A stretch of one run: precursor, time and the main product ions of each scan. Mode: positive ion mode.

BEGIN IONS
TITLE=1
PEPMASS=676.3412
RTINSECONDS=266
263.1387 999
213.1229 449
226.1547 291
217.1329 224
264.1392 216
376.1683 175
245.1281 159
70.0660 158
129.1010 156
120.0822 133
229.0991 111
104.0516 107
166.0856 99
326.1733 97
END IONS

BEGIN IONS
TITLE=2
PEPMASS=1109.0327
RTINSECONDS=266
415.2336 999
1109.0302 603
212.1027 416
951.4581 357
950.9582 295
416.2348 251
211.1427 248
354.1776 238
951.9605 208
183.1494 168
226.1188 130
422.2368 114
482.2328 94
952.4656 90
END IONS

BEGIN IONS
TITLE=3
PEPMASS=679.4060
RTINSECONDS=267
263.1384 999
213.1224 824
226.1549 313
120.0809 247
264.1416 212
217.1319 202
376.1691 195
166.0877 172
129.1017 161
245.1257 156
116.0695 137
214.1270 120
104.0533 114
169.1321 111
END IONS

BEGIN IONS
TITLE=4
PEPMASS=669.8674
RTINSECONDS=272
473.2767 999
474.2793 259
376.2248 149
245.1266 67
360.1931 60
279.1721 49
217.1348 47
120.0813 45
342.1840 43
END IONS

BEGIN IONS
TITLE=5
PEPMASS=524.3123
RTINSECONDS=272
136.0753 999
249.1604 294
86.0968 133
277.1543 124
258.1084 115
401.2874 100
137.0781 95
371.1916 95
271.1771 88
288.2024 85
514.3746 78
240.0976 66
253.1661 59
243.1345 47
END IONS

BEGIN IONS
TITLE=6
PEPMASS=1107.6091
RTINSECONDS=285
326.2077 999
1104.6428 357
1105.6428 268
354.1757 240
226.1191 173
327.2112 168
1107.6090 152
229.1559 109
257.1227 90
101.0709 73
240.0982 64
945.0076 57
944.5013 55
339.2048 49
END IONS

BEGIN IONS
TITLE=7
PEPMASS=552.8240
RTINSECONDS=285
193.0971 999
136.0757 931
221.0930 305
86.0973 258
288.2025 236
401.2875 205
514.3718 190
371.1909 174
258.1087 166
271.1750 148
194.0984 138
215.1397 116
529.3448 91
240.0964 88
END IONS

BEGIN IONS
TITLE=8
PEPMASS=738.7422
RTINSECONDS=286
326.2076 999
229.1555 519
136.0767 269
340.1613 241
327.2096 220
441.3030 178
185.1662 177
213.1587 166
217.1334 161
155.0811 147
129.1029 123
211.1455 121
226.1180 119
453.2408 99
END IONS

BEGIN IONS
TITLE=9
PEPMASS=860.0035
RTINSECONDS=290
258.1074 999
860.0042 994
230.1137 864
169.1333 833
240.0984 589
197.1277 587
226.1188 549
354.1758 537
730.9489 518
731.4491 512
231.1695 433
441.3065 418
850.9976 413
615.8717 404
END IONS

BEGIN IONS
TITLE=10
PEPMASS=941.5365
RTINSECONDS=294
941.5364 999
292.1292 867
421.1718 698
136.0753 435
354.1771 390
226.1182 316
181.0968 314
441.3078 287
730.3785 213
730.9507 202
211.1436 175
231.1700 168
825.9533 163
422.1738 159
END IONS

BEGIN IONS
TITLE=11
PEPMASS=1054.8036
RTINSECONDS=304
647.3417 999
226.1184 755
428.2173 752
136.0751 750
354.1767 750
292.1281 727
421.1730 618
157.1344 595
648.3377 573
244.0929 522
928.5009 517
441.3094 510
907.4964 493
227.1747 489
END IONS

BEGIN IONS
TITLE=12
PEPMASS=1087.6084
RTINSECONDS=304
326.2068 999
226.1190 468
354.1762 277
327.2102 209
340.1644 139
229.1529 138
583.3227 133
257.1241 129
453.2382 120
136.0750 118
714.8801 106
245.1290 101
715.3752 96
120.0817 94
END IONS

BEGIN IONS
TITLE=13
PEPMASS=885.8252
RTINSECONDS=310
566.3293 999
583.3226 975
227.1026 863
475.2238 861
584.3242 391
326.1706 382
602.3394 336
453.2447 328
197.1301 321
455.2664 308
638.3532 285
567.3369 276
538.3280 263
249.1279 249
END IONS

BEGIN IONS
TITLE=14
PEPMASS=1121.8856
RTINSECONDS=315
731.4509 999
231.1705 895
197.1279 850
136.0753 844
226.1177 841
730.9509 810
441.3080 805
169.1339 801
310.2126 797
120.0806 730
421.1711 653
213.1596 642
258.1078 641
1094.6721 597
END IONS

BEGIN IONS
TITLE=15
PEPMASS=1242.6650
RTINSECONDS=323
354.1762 999
226.1187 880
475.2236 560
583.3237 491
243.1438 324
1057.5403 286
598.2977 284
638.3485 277
355.1787 229
217.1342 227
326.1746 220
451.2260 219
120.0822 213
476.2269 194
END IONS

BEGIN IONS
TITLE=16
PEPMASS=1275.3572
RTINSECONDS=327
354.1771 999
226.1183 788
475.2219 761
583.3218 566
326.1714 391
1057.5386 345
227.1040 312
638.3487 280
476.2284 277
598.2972 257
337.1519 229
584.3258 210
198.1239 201
1032.6079 191
END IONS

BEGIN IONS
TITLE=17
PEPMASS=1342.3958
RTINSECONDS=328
354.1768 999
475.2215 939
226.1180 622
583.3231 588
1057.5375 460
326.1723 295
1058.5391 290
598.3002 266
227.1041 253
476.2244 243
1032.6100 225
638.3511 217
243.1458 198
355.1808 191
END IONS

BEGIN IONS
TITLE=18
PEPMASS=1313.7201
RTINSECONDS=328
475.2231 999
583.3248 576
226.1182 559
354.1768 530
1057.5402 461
326.1728 297
1032.6036 263
1058.5397 260
227.1029 249
476.2271 247
584.3265 229
638.3515 195
1033.6161 154
925.0115 152
END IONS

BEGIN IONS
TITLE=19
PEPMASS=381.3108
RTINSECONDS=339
363.2986 999
346.2770 784
151.0751 449
275.1996 404
163.0750 403
135.0801 295
292.2304 274
364.3031 193
247.2073 160
257.1891 152
347.2788 148
175.1118 120
381.3118 119
149.0955 111
END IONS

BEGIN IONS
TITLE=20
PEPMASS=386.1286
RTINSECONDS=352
229.1078 999
386.1281 587
231.1224 441
230.1136 437
215.0933 179
320.1551 120
156.0123 102
125.0545 76
108.0419 68
305.1222 61
106.0644 60
153.0775 50
END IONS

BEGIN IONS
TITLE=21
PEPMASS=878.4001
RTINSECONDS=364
308.1255 999
309.1282 212
326.1332 139
310.1313 50
257.1245 41
END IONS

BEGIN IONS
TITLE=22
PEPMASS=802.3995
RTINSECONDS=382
337.2746 999
338.2777 215
220.0383 202
556.3045 104
604.3264 43
268.0595 41
END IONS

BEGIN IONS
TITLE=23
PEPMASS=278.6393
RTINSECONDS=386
184.0739 999
124.9997 883
240.0984 348
198.9664 294
216.9772 248
154.9440 191
172.9532 184
162.9468 175
104.1089 172
180.9565 166
139.0318 165
146.9962 163
86.0974 153
149.0122 151
END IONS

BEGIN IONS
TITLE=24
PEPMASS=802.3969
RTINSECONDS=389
556.3038 999
337.2744 787
557.3057 310
152.0699 186
338.2778 186
538.2934 167
586.3147 152
604.3276 119
140.0697 87
188.0922 84
802.4008 83
220.0376 78
294.0729 64
558.3092 61
END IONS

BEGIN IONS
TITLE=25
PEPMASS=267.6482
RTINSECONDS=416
184.0716 999
124.9995 924
162.9498 342
198.9688 324
181.0246 305
154.9408 290
104.1062 264
190.9611 248
240.0991 223
86.0948 209
216.9764 204
136.9277 181
172.9561 151
180.9551 144
END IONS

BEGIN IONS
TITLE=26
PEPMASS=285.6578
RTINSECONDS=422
184.0737 999
104.1077 348
198.9691 304
216.9774 248
131.0024 233
154.9412 228
228.9789 213
172.9526 196
180.9567 192
162.9463 182
112.9916 174
124.9974 167
136.9335 161
190.9613 128
END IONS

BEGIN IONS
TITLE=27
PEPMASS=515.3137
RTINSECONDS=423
459.2491 999
104.1067 482
313.2725 266
146.9821 170
460.2509 136
184.0733 128
478.3311 109
515.3137 65
485.7780 58
478.2595 46
86.0979 44
END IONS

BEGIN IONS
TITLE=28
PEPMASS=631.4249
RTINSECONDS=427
335.1895 999
353.2006 730
354.2029 210
317.1771 140
336.1952 78
318.1840 48
337.0989 44
END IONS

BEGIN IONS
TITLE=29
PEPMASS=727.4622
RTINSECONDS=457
727.4623 999
727.3110 43
END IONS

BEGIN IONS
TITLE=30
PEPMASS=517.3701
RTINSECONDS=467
517.3706 999
184.0737 120
END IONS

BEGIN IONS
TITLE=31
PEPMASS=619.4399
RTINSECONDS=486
619.4390 999
540.0067 822
477.9893 355
558.0161 323
475.9928 175
393.9702 167
455.9874 166
415.9704 98
331.9536 84
413.9782 79
457.9831 67
351.9623 53
541.0107 48
289.9448 44
END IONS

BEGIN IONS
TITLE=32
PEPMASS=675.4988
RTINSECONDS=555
675.4985 999
575.5076 70
365.1047 53
END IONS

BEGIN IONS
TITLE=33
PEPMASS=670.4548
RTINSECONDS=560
670.4551 999
667.4027 89
365.1088 42
END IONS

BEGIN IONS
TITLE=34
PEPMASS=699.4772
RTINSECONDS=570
699.4759 999
603.5314 45
157.1026 43
365.1048 41
END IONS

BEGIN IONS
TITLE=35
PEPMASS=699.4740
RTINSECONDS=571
699.4753 999
601.5259 51
END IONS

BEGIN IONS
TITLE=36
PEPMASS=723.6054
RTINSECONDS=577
723.6045 999
184.0728 60
721.5155 46
END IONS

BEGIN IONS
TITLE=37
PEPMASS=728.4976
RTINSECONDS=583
728.4987 999
365.1045 38
563.3964 25
621.4289 23
END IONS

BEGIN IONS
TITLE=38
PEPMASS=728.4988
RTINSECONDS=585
728.4970 999
728.9987 926
727.4858 61
727.9841 45
END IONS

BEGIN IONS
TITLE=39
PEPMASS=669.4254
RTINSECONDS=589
669.4269 999
667.3967 188
283.2616 70
575.5118 65
646.4282 63
646.9308 56
END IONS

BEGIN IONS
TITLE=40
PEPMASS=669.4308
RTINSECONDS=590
669.4293 999
667.4005 148
646.9171 64
647.4331 61
622.0328 45
646.4285 37
END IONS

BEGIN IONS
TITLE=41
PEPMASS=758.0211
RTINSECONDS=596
758.0185 999
184.0733 125
756.5159 73
755.4621 40
505.3369 28
756.4673 24
175.1370 18
117.0896 18
563.3773 17
END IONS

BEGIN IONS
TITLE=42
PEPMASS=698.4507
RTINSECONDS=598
698.4511 999
599.4945 43
675.9424 43
601.5187 42
602.5222 33
87.0434 32
676.4581 31
END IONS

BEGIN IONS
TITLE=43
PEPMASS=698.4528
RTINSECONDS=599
698.4520 999
675.4525 69
675.9471 50
603.5391 41
599.5071 39
601.5265 33
87.0443 31
365.1003 30
597.4894 29
END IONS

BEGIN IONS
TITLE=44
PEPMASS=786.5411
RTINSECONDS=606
786.5376 999
184.0747 300
185.0767 27
186.1210 24
679.4545 19
END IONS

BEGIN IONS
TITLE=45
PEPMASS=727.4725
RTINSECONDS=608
727.4727 999
704.9729 57
704.4742 49
365.1067 32
190.9019 24
END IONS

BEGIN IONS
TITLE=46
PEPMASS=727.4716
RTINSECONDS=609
727.4704 999
704.4716 63
704.9660 32
705.4758 29
END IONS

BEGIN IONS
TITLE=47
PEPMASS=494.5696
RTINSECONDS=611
494.5663 999
492.5550 162
426.7949 59
336.7969 54
END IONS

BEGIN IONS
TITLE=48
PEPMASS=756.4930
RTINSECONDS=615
756.4908 999
184.0729 158
733.9933 82
733.4924 61
533.3238 56
417.2534 49
END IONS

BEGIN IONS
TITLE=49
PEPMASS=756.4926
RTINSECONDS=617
756.4902 999
733.4845 53
184.0742 45
733.9952 36
200.1203 23
475.2910 22
END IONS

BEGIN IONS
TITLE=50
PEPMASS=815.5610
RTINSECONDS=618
815.5614 999
186.1225 32
157.1025 22
563.3727 16
END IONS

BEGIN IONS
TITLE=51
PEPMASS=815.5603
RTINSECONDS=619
815.5593 999
563.3788 25
337.1061 24
505.3442 20
389.2481 18
157.1028 14
447.2946 13
175.1245 11
813.5941 10
END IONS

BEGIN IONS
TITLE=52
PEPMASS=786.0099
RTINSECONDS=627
786.0141 999
184.0741 128
87.0423 33
417.2510 31
762.5035 30
475.2876 27
649.4225 27
763.0093 22
533.3257 21
END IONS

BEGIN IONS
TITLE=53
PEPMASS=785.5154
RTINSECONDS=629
785.5129 999
184.0734 124
762.5112 33
475.2905 30
284.8127 24
763.5087 24
157.1080 19
533.3220 19
763.0046 18
650.4185 16
END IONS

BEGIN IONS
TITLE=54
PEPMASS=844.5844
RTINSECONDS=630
844.5795 999
621.4208 25
563.3685 23
184.0738 20
115.0734 18
622.4229 17
389.2496 17
117.0904 16
END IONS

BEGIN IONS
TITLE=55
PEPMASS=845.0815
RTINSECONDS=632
845.0825 999
843.5711 125
157.1020 18
244.1623 16
175.1364 15
679.4515 15
190.9029 14
621.4343 14
447.2930 13
END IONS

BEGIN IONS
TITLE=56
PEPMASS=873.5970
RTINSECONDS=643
873.6028 999
447.2874 48
870.5676 32
505.3381 32
117.0919 29
391.2530 20
175.1355 19
184.0723 19
796.5484 18
END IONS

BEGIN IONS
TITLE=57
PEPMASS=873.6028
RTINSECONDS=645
873.6030 999
679.4569 34
737.5060 26
621.4189 24
795.5385 21
389.2484 18
447.2937 18
117.0901 17
870.5596 17
563.3873 15
157.1215 14
505.3294 13
END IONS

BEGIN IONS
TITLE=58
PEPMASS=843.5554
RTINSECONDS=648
843.5556 999
87.0426 37
707.4610 35
821.0605 31
820.5493 27
533.3251 26
591.3633 23
765.4927 21
200.1223 20
417.2476 19
475.2879 19
649.4219 18
841.0783 18
823.5437 17
END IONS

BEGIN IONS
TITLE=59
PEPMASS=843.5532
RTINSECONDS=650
843.5546 999
475.2858 33
417.2458 24
591.3599 21
820.5605 20
87.0438 20
END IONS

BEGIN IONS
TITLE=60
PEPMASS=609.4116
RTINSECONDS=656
609.4124 999
282.3148 102
310.3062 80
280.2623 63
563.5471 57
327.3280 51
297.2797 50
447.2776 49
607.5375 48
309.3285 45
END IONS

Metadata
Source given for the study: food metagenome
Mass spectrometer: maXis
Extract: ethanol-water
Material: food
Method: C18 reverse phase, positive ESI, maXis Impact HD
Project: GFOP - Food - Plate1-26;28
